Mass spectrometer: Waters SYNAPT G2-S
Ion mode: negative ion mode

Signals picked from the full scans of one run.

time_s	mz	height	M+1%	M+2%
390	307.164	3.7e2	-	-
390	147.044	3.7e2	-	-
390	321.694	3.5e2	-	-
390	379.137	3.1e2	-	-
390	266.136	2.6e2	-	-
390	317.104	2.5e2	-	-
391	427.192	3.9e3	20	-
391	256.153	3.4e3	-	-
391	299.053	1.3e3	-	-
391	201.112	1.2e3	-	-
391	419.224	1.1e3	28	-
391	475.081	1.1e3	-	-
391	295.152	1.1e3	-	-
391	116.035	7.8e2	-	-
391	313.163	7.4e2	-	-
391	201.021	7.3e2	-	-
391	711.302	6.7e2	-	-
391	349.199	6.5e2	-	-
391	323.146	3.7e2	-	-
392	270.169	3.8e3	-	-
392	467.187	3.6e3	-	-
392	345.145	1.1e3	-	-
392	397.143	6.5e2	-	-
392	527.031	4.9e2	-	-
392	181.122	4.8e2	-	-
392	973.174	4.3e2	-	-
392	274.108	3.4e2	-	-
394	319.046	1.7e3	-	-
394	499.169	8.0e2	-	-
394	286.042	5.8e2	-	-
394	373.182	5.1e2	-	-
394	403.190	4.9e2	-	-
394	239.091	4.8e2	-	-
394	693.025	4.6e2	-	-
394	359.165	2.9e2	-	-
395	215.127	2.4e3	-	-
395	403.229	2.1e3	-	-
395	236.092	1.2e3	-	-
395	316.119	1.1e3	-	-
395	381.025	8.7e2	-	-
395	327.104	6.9e2	-	-
395	449.102	6.3e2	-	-
395	279.157	6.3e2	-	-
395	291.089	4.8e2	-	-
395	483.218	4.6e2	-	-
395	386.161	4.2e2	-	-
395	301.069	3.9e2	-	-
395	310.162	2.7e2	-	-
396	413.213	3.6e3	27	-
396	225.148	2.6e3	-	-
396	162.022	2.5e3	-	-
396	199.133	1.6e3	-	-
396	348.180	4.3e2	-	-
397	149.060	3.3e3	16	-
397	227.127	2.2e3	-	-
397	225.112	2.0e3	-	-
397	183.138	1.1e3	-	-
397	251.127	1.0e3	-	-
397	443.187	8.4e2	-	-
397	399.198	6.2e2	-	-
397	314.104	4.5e2	-	-
397	477.097	4.3e2	-	-
397	423.160	2.8e2	-	-
398	270.169	2.7e3	-	-
398	513.135	2.0e3	-	-
398	356.150	2.0e3	-	-
398	351.144	1.9e3	-	-
398	425.178	1.7e3	30	-
398	369.119	1.0e3	-	-
398	404.169	8.7e2	-	-
398	423.201	8.2e2	-	-
398	283.189	7.0e2	-	-
398	153.018	4.8e2	-	-
398	478.955	4.7e2	-	-
398	416.986	4.4e2	-	-
398	357.147	4.2e2	-	-
398	722.985	4.2e2	-	-
398	736.954	4.0e2	-	-
398	428.199	3.5e2	-	-
398	279.160	3.3e2	-	-
398	214.964	2.9e2	-	-
398	329.195	2.7e2	-	-
399	401.214	3.7e3	22	-
399	271.153	1.7e3	-	-
399	720.984	1.4e3	-	-
399	468.946	1.4e3	22	-
399	555.037	6.9e2	-	-
399	367.208	4.8e2	-	-
399	350.198	4.6e2	-	-
399	245.011	3.8e2	-	-
399	224.047	3.7e2	-	-
399	387.162	2.9e2	-	-
399	349.628	2.8e2	-	-
400	157.123	2.7e3	-	-
400	346.166	1.2e3	-	-
400	451.155	9.2e2	-	-
400	120.996	8.7e2	-	-
400	307.029	8.4e2	-	-
400	275.095	8.1e2	-	-
400	273.169	8.0e2	-	-
400	155.107	6.4e2	-	-
400	209.118	5.8e2	-	-
400	339.177	4.3e2	-	-
400	469.165	4.2e2	-	-
400	225.054	4.0e2	-	-
400	389.215	3.1e2	-	-
401	254.138	3.4e3	-	-
401	379.140	1.8e3	-	-
401	267.158	1.4e3	-	-
401	263.127	1.2e3	-	-
401	246.115	1.1e3	-	-
401	416.194	6.8e2	-	-
401	456.219	6.8e2	-	-
401	349.024	3.3e2	-	-
401	188.985	2.7e2	-	-
401	438.967	2.7e2	-	-
401	426.156	2.7e2	-	-
401	405.174	2.5e2	-	-
402	385.183	4.7e3	-	-
402	222.112	4.3e3	-	-
402	212.128	4.1e3	-	-
402	417.209	1.5e3	-	-
402	242.174	9.7e2	-	-
402	407.167	5.8e2	-	-
402	233.094	4.5e2	-	-
402	301.036	3.5e2	-	-
403	265.143	2.3e3	-	-
403	464.177	1.2e3	-	-
403	288.089	1.1e3	-	-
403	429.208	1.1e3	14	-
403	257.174	7.1e2	-	-
403	217.017	7.0e2	-	-
403	388.174	3.1e2	-	-
403	484.918	2.8e2	-	-
404	294.169	1.1e3	-	-
404	243.031	6.6e2	-	-
404	248.127	6.4e2	-	-
404	339.052	5.4e2	-	-
404	362.142	5.2e2	-	-
404	180.911	3.9e2	-	-
404	339.031	3.2e2	-	-
404	216.907	3.1e2	-	-
406	370.980	1.8e3	16	-
406	378.008	6.8e2	-	-
406	539.242	6.6e2	32	-
406	268.036	5.6e2	-	-
406	528.044	4.3e2	-	-
406	237.148	3.3e2	-	-
407	268.154	2.3e3	-	-
407	393.025	2.1e3	22	-
407	403.230	2.0e3	-	-
407	345.152	1.7e3	-	-
407	385.145	1.1e3	-	-
407	313.068	1.1e3	-	-
407	363.214	1.0e3	-	-
407	386.955	5.6e2	-	-
407	239.127	4.9e2	-	-
407	284.120	3.1e2	-	-
407	471.084	2.9e2	-	-
407	323.020	2.8e2	-	-
407	240.041	2.7e2	-	-
407	241.051	2.6e2	-	-
408	429.172	4.0e3	-	-
408	381.187	1.3e3	-	-
408	404.172	9.7e2	-	-
408	270.169	8.5e2	-	-
408	345.155	8.2e2	-	-
408	430.180	8.0e2	-	-
408	258.990	7.4e2	-	-
408	383.041	6.0e2	-	-
408	306.137	5.6e2	-	-
408	411.072	4.5e2	-	-
408	559.104	3.0e2	-	-
408	443.223	3.0e2	-	-
409	255.159	3.2e3	-	-
409	281.137	2.0e3	17	-
409	256.156	1.2e3	-	-
409	215.128	7.1e2	-	-
409	397.218	5.3e2	-	-
409	257.079	3.9e2	-	-
409	397.184	2.9e2	-	-
409	367.008	2.7e2	-	-
410	341.157	4.5e3	-	-
410	288.125	1.6e3	21	-
410	162.022	1.2e3	-	-
410	454.148	9.7e2	-	-
410	362.067	8.5e2	-	-
410	377.172	6.0e2	-	-
410	247.099	6.0e2	-	-
410	296.187	5.1e2	-	-
410	286.041	4.6e2	-	-
410	318.134	4.4e2	-	-
410	529.260	3.5e2	-	-
410	247.009	3.5e2	-	-
410	350.163	3.5e2	-	-
410	529.060	3.2e2	-	-
411	364.994	4.0e3	17	-
411	439.192	2.2e3	-	-
411	330.136	1.9e3	-	-
411	399.197	1.8e3	-	-
